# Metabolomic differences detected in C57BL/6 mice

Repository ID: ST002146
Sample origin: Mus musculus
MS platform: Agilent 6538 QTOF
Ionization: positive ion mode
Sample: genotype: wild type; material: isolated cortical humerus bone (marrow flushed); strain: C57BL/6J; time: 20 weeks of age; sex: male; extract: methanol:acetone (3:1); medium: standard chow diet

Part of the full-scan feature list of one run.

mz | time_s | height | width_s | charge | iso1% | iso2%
176.035 | 241 | 1.7e4 | 18 | - | - | -
316.206 | 241 | 1.1e4 | 16 | 1 | 16 | -
294.221 | 241 | 9.8e3 | 16 | 1 | 18 | -
132.075 | 243 | 1.0e5 | 15 | 1 | 6 | -
185.958 | 246 | 1.2e5 | 27 | 1 | 4 | 13
148.000 | 246 | 6.3e4 | 8 | - | - | -
126.019 | 246 | 3.4e4 | 11 | - | - | -
348.923 | 246 | 2.7e4 | 11 | 1 | 9 | 26
463.970 | 246 | 2.4e4 | 8 | 1 | 14 | -
495.920 | 246 | 1.5e4 | 8 | - | - | -
154.056 | 246 | 1.3e4 | 14 | - | - | -
626.942 | 246 | 1.2e4 | 8 | - | - | -
169.983 | 247 | 1.7e5 | 23 | 1 | 4 | 4
673.330 | 247 | 1.4e5 | 10 | 1 | 34 | 15
657.363 | 247 | 7.9e4 | 11 | 1 | 29 | 9
332.953 | 247 | 4.3e4 | 11 | - | - | -
316.980 | 247 | 3.7e4 | 11 | - | - | -
479.950 | 247 | 2.9e4 | 8 | 1 | 12 | -
340.176 | 247 | 2.2e4 | 11 | 2 | 33 | -
390.912 | 247 | 1.2e4 | 14 | - | - | -
334.949 | 247 | 9.3e3 | 10 | - | - | -
640.354 | 252 | 1.5e4 | 12 | 2 | 65 | -
648.343 | 252 | 1.0e4 | 11 | 2 | 74 | -
106.112 | 255 | 9.3e3 | 10 | - | - | -
305.957 | 258 | 8.4e3 | 25 | - | - | -
105.951 | 261 | 4.0e4 | 60 | - | - | -
400.939 | 261 | 9.8e3 | 26 | - | - | -
662.366 | 261 | 9.1e3 | 12 | 2 | 92 | -
362.189 | 262 | 2.4e4 | 8 | 1 | 12 | -
717.353 | 263 | 9.4e4 | 11 | 1 | 36 | 17
201.928 | 263 | 7.5e4 | 34 | - | - | -
701.385 | 263 | 3.5e4 | 10 | 1 | 34 | -
337.902 | 263 | 1.1e4 | 27 | - | - | -
670.356 | 263 | 1.1e4 | 14 | 2 | 71 | -
370.175 | 263 | 1.0e4 | 10 | 2 | 36 | -
362.685 | 263 | 8.4e3 | 10 | 2 | 34 | -
134.093 | 265 | 8.6e3 | 25 | - | - | -
321.928 | 266 | 1.4e4 | 26 | - | - | -
203.929 | 267 | 1.5e4 | 34 | - | - | -
122.095 | 271 | 3.2e5 | 80 | - | - | -
102.127 | 273 | 3.9e5 | 26 | 1 | 8 | -
258.896 | 273 | 1.7e4 | 12 | - | - | -
242.922 | 273 | 1.2e4 | 25 | - | - | -
169.168 | 273 | 8.7e3 | 46 | - | - | -
122.923 | 274 | 4.0e4 | 11 | - | - | -
167.152 | 274 | 3.1e4 | 35 | - | - | -
274.870 | 274 | 1.5e4 | 11 | - | - | -
692.369 | 274 | 1.1e4 | 11 | 1 | 39 | -
190.908 | 274 | 8.4e3 | 11 | - | - | -
208.152 | 274 | 8.4e3 | 33 | - | - | -
103.952 | 276 | 8.0e4 | 61 | - | - | -
761.388 | 277 | 6.3e4 | 8 | 1 | 40 | 17
745.408 | 277 | 1.3e4 | 10 | 1 | 34 | -
106.112 | 277 | 1.1e4 | 11 | - | - | -
250.196 | 278 | 5.5e4 | 8 | 1 | 14 | -
400.174 | 278 | 1.5e4 | 10 | 2 | 40 | -
206.170 | 278 | 1.1e4 | 7 | - | - | -
141.134 | 278 | 1.0e4 | 16 | - | - | -
384.196 | 278 | 9.4e3 | 11 | 2 | 37 | -
160.127 | 278 | 8.6e3 | 18 | - | - | -
343.958 | 278 | 8.2e3 | 7 | - | - | -
162.109 | 280 | 5.1e4 | 15 | - | - | -
207.982 | 280 | 5.0e4 | 10 | 1 | 7 | 17
294.221 | 280 | 3.8e4 | 8 | 1 | 14 | -
348.176 | 280 | 3.8e4 | 12 | 1 | 19 | 13
222.164 | 280 | 1.5e4 | 8 | - | - | -
200.064 | 280 | 1.0e4 | 14 | - | - | -
316.206 | 280 | 1.0e4 | 8 | 1 | 19 | -
192.010 | 281 | 8.2e4 | 15 | 1 | 5 | 9
392.199 | 281 | 4.9e4 | 8 | 1 | 20 | 10
345.061 | 281 | 2.7e4 | 12 | 1 | 10 | 11
304.147 | 281 | 2.1e4 | 7 | 1 | 16 | -
361.031 | 281 | 1.9e4 | 10 | 1 | 11 | 15
338.247 | 281 | 1.2e4 | 8 | - | - | -
176.159 | 282 | 6.0e4 | 8 | 1 | 13 | -
310.218 | 282 | 4.2e4 | 19 | 1 | 16 | -
266.193 | 282 | 3.4e4 | 10 | - | - | -
288.174 | 282 | 3.1e4 | 8 | 1 | 16 | -
242.012 | 282 | 8.2e3 | 14 | - | - | -
436.224 | 284 | 1.7e4 | 11 | 1 | 24 | -
134.016 | 284 | 8.3e3 | 14 | - | - | -
267.107 | 285 | 9.8e3 | 11 | 1 | 15 | -
176.035 | 286 | 5.8e4 | 16 | - | - | -
139.121 | 286 | 2.3e4 | 16 | 1 | 11 | -
748.516 | 286 | 9.5e3 | 8 | 1 | 49 | -
192.121 | 288 | 5.0e4 | 12 | 1 | 7 | -
114.062 | 288 | 3.1e4 | 12 | - | - | -
792.543 | 288 | 2.3e4 | 8 | 1 | 51 | 22
188.065 | 288 | 2.2e4 | 14 | - | - | -
329.087 | 288 | 1.8e4 | 14 | - | - | -
790.527 | 288 | 1.2e4 | 7 | 1 | 33 | -
184.089 | 288 | 9.5e3 | 7 | - | - | -
814.527 | 288 | 8.5e3 | 10 | 1 | 60 | 25
132.075 | 289 | 7.3e5 | 15 | 1 | 5 | -
332.198 | 289 | 7.4e4 | 16 | 1 | 16 | 4
285.124 | 289 | 2.8e4 | 7 | - | - | -
764.510 | 289 | 2.0e4 | 10 | 1 | 55 | -
788.514 | 289 | 8.1e3 | 11 | - | - | -
154.056 | 291 | 1.2e5 | 8 | 1 | 5 | -
170.028 | 291 | 8.7e4 | 10 | 1 | 6 | -
120.078 | 292 | 3.3e5 | 15 | 1 | 10 | -
103.053 | 292 | 6.0e4 | 16 | - | - | -
165.050 | 292 | 3.8e4 | 10 | - | - | -
805.411 | 292 | 3.0e4 | 8 | 1 | 40 | 16
414.202 | 292 | 2.9e4 | 7 | 1 | 22 | -
789.433 | 292 | 2.3e4 | 8 | 1 | 38 | -
119.048 | 292 | 2.1e4 | 11 | - | - | -
166.083 | 292 | 2.0e4 | 15 | - | - | -
107.045 | 292 | 1.7e4 | 15 | - | - | -
208.112 | 292 | 1.6e4 | 8 | 1 | 13 | -
118.082 | 292 | 1.3e4 | 11 | - | - | -
203.135 | 292 | 1.0e4 | 8 | - | - | -
131.046 | 292 | 9.3e3 | 11 | - | - | -
113.105 | 292 | 8.4e3 | 18 | - | - | -
420.254 | 292 | 8.3e3 | 8 | 1 | 30 | -
376.187 | 293 | 1.8e5 | 8 | 1 | 18 | -
387.277 | 293 | 4.7e4 | 8 | 1 | 19 | 4
406.214 | 293 | 4.0e4 | 8 | 2 | 36 | -
354.244 | 293 | 2.6e4 | 18 | 1 | 19 | -
392.165 | 293 | 2.2e4 | 8 | 1 | 17 | -
378.200 | 293 | 1.9e4 | 10 | - | - | -
182.075 | 293 | 1.6e4 | 15 | 1 | 13 | -
147.041 | 293 | 1.4e4 | 11 | - | - | -
414.698 | 293 | 1.3e4 | 10 | 2 | 51 | -
226.043 | 293 | 1.1e4 | 8 | - | - | -
129.098 | 295 | 1.2e4 | 7 | - | - | -
585.369 | 295 | 9.1e3 | 11 | 1 | 40 | -
100.109 | 296 | 1.2e5 | 26 | 1 | 8 | -
172.130 | 296 | 4.4e4 | 7 | - | - | -
192.155 | 296 | 2.9e4 | 23 | 1 | 11 | -
398.270 | 296 | 2.0e4 | 10 | 1 | 20 | -
192.020 | 296 | 1.7e4 | 12 | - | - | -
347.287 | 296 | 1.2e4 | 7 | - | - | -
317.153 | 296 | 1.1e4 | 8 | 1 | 32 | -
356.223 | 296 | 1.0e4 | 7 | - | - | -
365.293 | 297 | 7.6e4 | 7 | 1 | 23 | 3
174.143 | 297 | 2.5e4 | 12 | - | - | -
485.351 | 297 | 2.1e4 | 10 | 1 | 37 | -
442.295 | 297 | 1.3e4 | 8 | 1 | 21 | -
126.019 | 297 | 1.2e4 | 18 | - | - | -
521.331 | 297 | 1.1e4 | 8 | 1 | 38 | 38
173.199 | 297 | 9.4e3 | 11 | - | - | -
128.140 | 297 | 9.1e3 | 15 | - | - | -
229.149 | 299 | 6.3e4 | 18 | - | - | -
214.003 | 299 | 2.7e4 | 12 | 1 | 7 | -
229.976 | 299 | 1.6e4 | 11 | 1 | 8 | 15
130.048 | 299 | 1.4e4 | 12 | - | - | -
230.155 | 299 | 8.5e3 | 12 | - | - | -
521.323 | 299 | 8.5e3 | 11 | 1 | 50 | 50
123.088 | 300 | 2.0e5 | 200 | - | - | -
137.106 | 300 | 1.2e4 | 132 | - | - | -
138.101 | 303 | 1.1e5 | 102 | 1 | 10 | -
164.024 | 303 | 3.2e4 | 11 | - | - | -
357.209 | 303 | 2.1e4 | 10 | 1 | 20 | -
179.997 | 303 | 2.0e4 | 10 | 1 | 6 | -
152.115 | 303 | 1.2e4 | 101 | - | - | -
144.045 | 303 | 1.0e4 | 10 | - | - | -
124.082 | 304 | 1.3e6 | 53 | 1 | 8 | -
436.209 | 306 | 1.2e4 | 8 | 2 | 48 | -
849.434 | 306 | 1.2e4 | 8 | 1 | 38 | 24
428.227 | 307 | 3.9e4 | 8 | 2 | 41 | -
833.464 | 307 | 2.4e4 | 8 | - | - | -
150.012 | 307 | 1.6e4 | 12 | - | - | -
165.985 | 307 | 8.6e3 | 11 | - | - | -
112.895 | 308 | 1.2e4 | 27 | - | - | -
176.007 | 311 | 1.0e4 | 12 | - | - | -
160.031 | 312 | 3.3e4 | 12 | - | - | -
116.069 | 314 | 9.7e4 | 14 | 1 | 7 | -
836.531 | 314 | 1.6e4 | 18 | 1 | 48 | 29
176.002 | 314 | 9.4e3 | 11 | - | - | -
566.218 | 315 | 8.7e3 | 14 | - | - | -
450.237 | 320 | 4.2e4 | 8 | 2 | 42 | -
458.228 | 320 | 1.0e4 | 10 | 2 | 42 | -
877.485 | 322 | 1.4e4 | 8 | 1 | 48 | 19
158.114 | 323 | 3.6e4 | 15 | 1 | 10 | -
207.010 | 323 | 1.1e4 | 18 | - | - | -
191.038 | 325 | 3.7e4 | 20 | - | - | -
130.048 | 325 | 2.4e4 | 19 | 1 | 8 | -
144.099 | 326 | 5.2e4 | 16 | 1 | 9 | -
156.039 | 329 | 3.8e4 | 18 | 1 | 6 | -
257.141 | 329 | 2.1e4 | 14 | 1 | 14 | -
120.907 | 329 | 9.4e3 | 45 | - | - | -
140.066 | 330 | 6.2e4 | 16 | - | - | -
133.928 | 333 | 2.4e4 | 90 | - | - | -
464.308 | 333 | 1.1e4 | 11 | 1 | 32 | -
466.326 | 333 | 1.0e4 | 11 | 1 | 30 | -
118.082 | 334 | 6.2e5 | 18 | 1 | 7 | 1
438.289 | 335 | 3.6e4 | 10 | 1 | 22 | 4
135.923 | 335 | 1.6e4 | 45 | 1 | 8 | -
921.509 | 335 | 8.7e3 | 8 | 1 | 48 | 19
472.247 | 337 | 3.5e4 | 8 | 2 | 51 | -
528.302 | 337 | 1.3e4 | 12 | 1 | 23 | -
526.282 | 338 | 9.0e4 | 11 | 1 | 30 | 14
502.284 | 338 | 2.3e4 | 12 | 1 | 28 | -
548.264 | 338 | 1.6e4 | 7 | - | - | -
482.314 | 342 | 4.3e4 | 11 | 1 | 26 | -
480.300 | 342 | 1.9e4 | 10 | 1 | 28 | -
504.297 | 342 | 1.0e4 | 12 | 1 | 27 | -
478.282 | 344 | 1.4e4 | 15 | 1 | 24 | -
454.283 | 346 | 2.3e4 | 12 | 1 | 28 | -
494.264 | 350 | 3.5e4 | 7 | 2 | 42 | -
627.526 | 350 | 1.3e4 | 14 | 1 | 48 | 19
909.534 | 352 | 1.1e4 | 14 | 1 | 49 | -
878.557 | 353 | 2.7e4 | 8 | 1 | 53 | -
854.559 | 356 | 1.9e4 | 10 | 1 | 57 | -
449.146 | 356 | 1.1e4 | 14 | 1 | 21 | -
495.123 | 357 | 2.5e4 | 20 | - | - | -
790.566 | 357 | 1.3e4 | 8 | 1 | 51 | 102
395.097 | 357 | 1.3e4 | 14 | 1 | 16 | -
489.113 | 357 | 9.7e3 | 18 | - | - | -
451.160 | 359 | 1.6e5 | 18 | - | - | -
834.589 | 359 | 1.1e5 | 7 | 1 | 47 | 21
832.571 | 359 | 6.3e4 | 8 | 1 | 46 | -
856.574 | 359 | 1.7e4 | 10 | 1 | 49 | -
852.538 | 359 | 1.4e4 | 8 | 1 | 59 | -
830.555 | 360 | 1.1e5 | 7 | 1 | 47 | -
473.140 | 360 | 1.1e5 | 19 | 1 | 20 | 5
452.158 | 360 | 3.2e4 | 20 | - | - | -
496.215 | 360 | 1.2e4 | 11 | 1 | 20 | -
806.556 | 361 | 5.7e5 | 7 | 1 | 52 | 25
828.542 | 361 | 8.5e4 | 7 | 1 | 47 | -
810.591 | 361 | 5.7e4 | 8 | 1 | 43 | 17
804.542 | 361 | 4.9e4 | 10 | 1 | 54 | -
792.582 | 361 | 1.6e4 | 10 | 1 | 50 | 93
886.502 | 361 | 1.2e4 | 7 | 1 | 54 | 51
844.517 | 361 | 1.0e4 | 8 | 1 | 47 | -
782.559 | 363 | 2.1e5 | 8 | 1 | 46 | -
516.277 | 363 | 3.8e4 | 8 | 2 | 45 | -
478.320 | 363 | 2.2e4 | 15 | 1 | 30 | 7
784.574 | 364 | 6.9e4 | 7 | 1 | 45 | -
768.583 | 364 | 2.2e4 | 8 | 1 | 48 | -
778.526 | 364 | 1.1e4 | 10 | 1 | 52 | -
786.592 | 365 | 5.9e4 | 8 | 1 | 47 | 26
780.546 | 367 | 4.1e4 | 11 | 1 | 48 | -
758.560 | 368 | 2.0e5 | 7 | 1 | 45 | -
760.572 | 368 | 1.3e5 | 7 | 1 | 41 | 11
756.540 | 368 | 2.1e4 | 10 | 1 | 48 | -
754.523 | 368 | 9.1e3 | 11 | 1 | 52 | -
732.542 | 370 | 3.7e4 | 8 | 1 | 48 | -
744.582 | 370 | 2.4e4 | 7 | 1 | 30 | -
746.596 | 370 | 1.8e4 | 7 | 1 | 37 | -
730.529 | 370 | 8.3e3 | 8 | 1 | 48 | -
734.557 | 371 | 3.5e4 | 7 | 1 | 42 | 14
706.524 | 372 | 1.3e4 | 10 | 1 | 49 | -
124.082 | 375 | 1.1e6 | 37 | - | - | -
174.143 | 375 | 1.4e4 | 25 | - | - | -
538.293 | 378 | 2.5e4 | 7 | 2 | 55 | -
139.104 | 378 | 8.4e3 | 18 | - | - | -
560.300 | 390 | 3.0e4 | 8 | 2 | 50 | -
111.940 | 394 | 9.3e3 | 23 | - | - | -
126.961 | 399 | 1.2e4 | 93 | - | - | -
124.963 | 401 | 2.4e4 | 128 | - | - | -
703.569 | 402 | 2.1e4 | 7 | - | - | -
308.096 | 402 | 1.7e4 | 14 | - | - | -
582.814 | 402 | 1.3e4 | 8 | 2 | 51 | -
111.943 | 404 | 9.8e3 | 23 | - | - | -
278.074 | 405 | 2.7e4 | 20 | 1 | 13 | -
131.927 | 409 | 3.0e4 | 108 | - | - | -
100.953 | 412 | 4.6e4 | 125 | - | - | -
480.338 | 413 | 1.6e4 | 7 | 1 | 21 | -
101.962 | 413 | 8.7e3 | 49 | - | - | -
568.330 | 416 | 2.9e5 | 7 | 1 | 33 | -
590.311 | 416 | 8.5e4 | 7 | 1 | 32 | 11
570.346 | 416 | 3.8e4 | 8 | 1 | 25 | 17
604.326 | 416 | 1.7e4 | 8 | 2 | 62 | -
240.095 | 416 | 1.0e4 | 15 | - | - | -
311.628 | 416 | 8.9e3 | 7 | 2 | 37 | -
606.294 | 416 | 8.2e3 | 8 | - | - | -
524.361 | 417 | 2.1e5 | 7 | 1 | 29 | 6
544.330 | 417 | 9.1e4 | 8 | 1 | 30 | -
546.344 | 417 | 7.6e4 | 7 | 1 | 24 | -
566.317 | 417 | 2.0e4 | 11 | 1 | 33 | -
184.070 | 417 | 1.2e4 | 16 | - | - | -
522.348 | 419 | 1.0e5 | 7 | 1 | 29 | -
510.352 | 420 | 1.1e4 | 8 | 1 | 28 | -
496.331 | 421 | 7.0e5 | 7 | 1 | 26 | 4
518.318 | 421 | 1.9e5 | 7 | 1 | 29 | -
520.331 | 421 | 1.2e5 | 7 | 1 | 28 | -
104.104 | 421 | 9.6e4 | 12 | 1 | 6 | -
312.021 | 421 | 3.8e4 | 10 | 1 | 9 | -
542.311 | 421 | 3.2e4 | 8 | 1 | 30 | -
534.291 | 421 | 1.9e4 | 7 | 1 | 32 | -
314.027 | 421 | 1.5e4 | 8 | - | - | -
1013.641 | 421 | 1.2e4 | 7 | 1 | 56 | -
586.228 | 421 | 8.3e3 | 7 | - | - | -
239.234 | 421 | 8.2e3 | 7 | - | - | -
267.642 | 423 | 3.8e4 | 7 | 2 | 23 | -
596.257 | 423 | 9.9e3 | 7 | - | - | -
494.319 | 424 | 2.2e4 | 7 | - | - | -
510.383 | 425 | 1.1e4 | 5 | - | - | -
508.366 | 427 | 3.5e4 | 7 | 1 | 28 | -
626.342 | 427 | 1.1e4 | 8 | 2 | 70 | -
468.303 | 427 | 1.1e4 | 8 | 1 | 31 | -
220.100 | 428 | 2.9e4 | 29 | 1 | 13 | -
154.129 | 428 | 1.3e4 | 26 | 1 | 11 | -
198.121 | 428 | 1.0e4 | 23 | - | - | -
111.940 | 428 | 9.7e3 | 78 | - | - | -
482.353 | 429 | 6.2e4 | 7 | 1 | 24 | -
118.907 | 429 | 1.2e4 | 95 | - | - | -
260.650 | 429 | 1.1e4 | 7 | - | - | -
506.353 | 429 | 1.0e4 | 7 | 1 | 24 | -
236.076 | 429 | 8.5e3 | 29 | - | - | -
504.336 | 431 | 1.5e4 | 7 | 1 | 27 | -
138.101 | 447 | 3.2e4 | 155 | - | - | -
230.884 | 455 | 9.3e3 | 127 | - | - | -
214.915 | 459 | 1.2e4 | 89 | - | - | -
110.067 | 461 | 3.6e4 | 63 | - | - | -
188.914 | 461 | 1.5e4 | 114 | - | - | -
101.948 | 465 | 5.7e4 | 857 | - | - | -
138.097 | 466 | 3.1e4 | 22 | - | - | -
241.125 | 468 | 1.2e4 | 42 | - | - | -
109.073 | 477 | 1.4e4 | 52 | - | - | -
120.933 | 477 | 1.4e4 | 30 | - | - | -
245.013 | 477 | 9.1e3 | 33 | - | - | -
238.997 | 481 | 1.7e4 | 29 | - | - | -
109.940 | 488 | 8.3e4 | 275 | - | - | -
122.961 | 506 | 8.2e4 | 279 | - | - | -
113.961 | 511 | 1.2e4 | 232 | - | - | -
112.954 | 514 | 8.4e3 | 219 | - | - | -
104.104 | 555 | 1.4e5 | 10 | 1 | 6 | -
258.107 | 555 | 4.7e4 | 10 | 1 | 12 | 1
280.090 | 555 | 3.3e4 | 12 | 1 | 13 | -
118.919 | 556 | 1.1e4 | 266 | - | - | -
184.070 | 556 | 8.1e3 | 10 | - | - | -
138.101 | 605 | 1.7e4 | 20 | - | - | -
136.927 | 617 | 1.0e4 | 441 | - | - | -
156.887 | 632 | 8.3e3 | 298 | - | - | -
138.097 | 642 | 1.6e4 | 27 | - | - | -
138.101 | 684 | 1.4e4 | 38 | 1 | 13 | -
138.097 | 758 | 1.2e4 | 60 | - | - | -
138.101 | 774 | 9.1e3 | 78 | - | - | -
124.086 | 894 | 8.3e4 | 143 | - | - | -
113.006 | 1022 | 1.0e4 | 170 | - | - | -
194.932 | 1029 | 9.6e3 | 362 | - | - | -
106.001 | 1059 | 7.0e4 | 437 | - | - | -
124.082 | 1067 | 3.3e4 | 11 | - | - | -
100.953 | 1109 | 9.0e3 | 112 | - | - | -
120.964 | 1109 | 8.3e3 | 18 | - | - | -
104.005 | 1119 | 3.0e4 | 282 | - | - | -
140.956 | 1120 | 9.0e3 | 285 | - | - | -
120.968 | 1121 | 8.2e3 | 97 | - | - | -
100.953 | 1123 | 8.4e3 | 16 | - | - | -
112.954 | 1124 | 1.5e4 | 181 | - | - | -
131.999 | 1130 | 2.2e4 | 286 | 1 | 7 | -
109.940 | 1132 | 1.2e5 | 229 | - | - | -
122.961 | 1134 | 1.1e5 | 232 | - | - | -
115.956 | 1134 | 9.1e3 | 230 | - | - | -
113.961 | 1139 | 1.6e4 | 192 | - | - | -
107.947 | 1141 | 9.5e3 | 154 | - | - | -
100.928 | 1145 | 9.1e3 | 23 | - | - | -
123.962 | 1160 | 8.9e3 | 161 | - | - | -
141.953 | 1161 | 1.0e4 | 116 | - | - | -
141.957 | 1162 | 9.9e3 | 29 | - | - | -
100.953 | 1176 | 9.1e3 | 38 | - | - | -
124.086 | 1243 | 1.7e4 | 25 | - | - | -
164.925 | 1315 | 8.2e3 | 29 | - | - | -
107.965 | 1326 | 4.9e4 | 27 | - | - | -
147.087 | 1328 | 1.1e4 | 34 | - | - | -
124.082 | 1331 | 1.7e6 | 25 | 1 | 7 | -
138.097 | 1333 | 2.0e5 | 15 | - | - | -
437.183 | 1333 | 8.5e3 | 18 | 1 | 33 | -
152.115 | 1334 | 2.7e4 | 25 | 1 | 13 | -
166.128 | 1334 | 2.0e4 | 23 | - | - | -
217.097 | 1334 | 1.2e4 | 18 | - | - | -
118.120 | 1335 | 1.2e4 | 110 | - | - | -
437.190 | 1337 | 1.0e4 | 37 | - | - | -
139.104 | 1341 | 1.3e4 | 12 | - | - | -
284.326 | 1353 | 1.6e4 | 50 | - | - | -
243.936 | 1354 | 1.2e4 | 56 | - | - | -
216.918 | 1360 | 2.7e4 | 110 | - | - | -
137.106 | 1360 | 1.7e4 | 34 | - | - | -
217.103 | 1361 | 1.1e4 | 25 | - | - | -
137.106 | 1368 | 1.9e4 | 65 | - | - | -
200.950 | 1371 | 1.3e4 | 79 | - | - | -
138.097 | 1372 | 6.6e4 | 15 | - | - | -
420.882 | 1375 | 9.0e3 | 40 | - | - | -
218.915 | 1380 | 8.7e3 | 102 | - | - | -
692.827 | 1382 | 8.4e3 | 97 | - | - | -
138.097 | 1398 | 5.1e4 | 8 | - | - | -
540.878 | 1399 | 8.5e3 | 60 | - | - | -
608.866 | 1406 | 1.1e4 | 99 | - | - | -
138.101 | 1407 | 5.0e4 | 15 | - | - | -
702.850 | 1412 | 1.5e4 | 46 | - | - | -
138.097 | 1418 | 4.4e4 | 34 | - | - | -
138.101 | 1424 | 4.0e4 | 11 | - | - | -
137.106 | 1443 | 1.2e4 | 18 | - | - | -
702.850 | 1448 | 1.0e4 | 26 | - | - | -
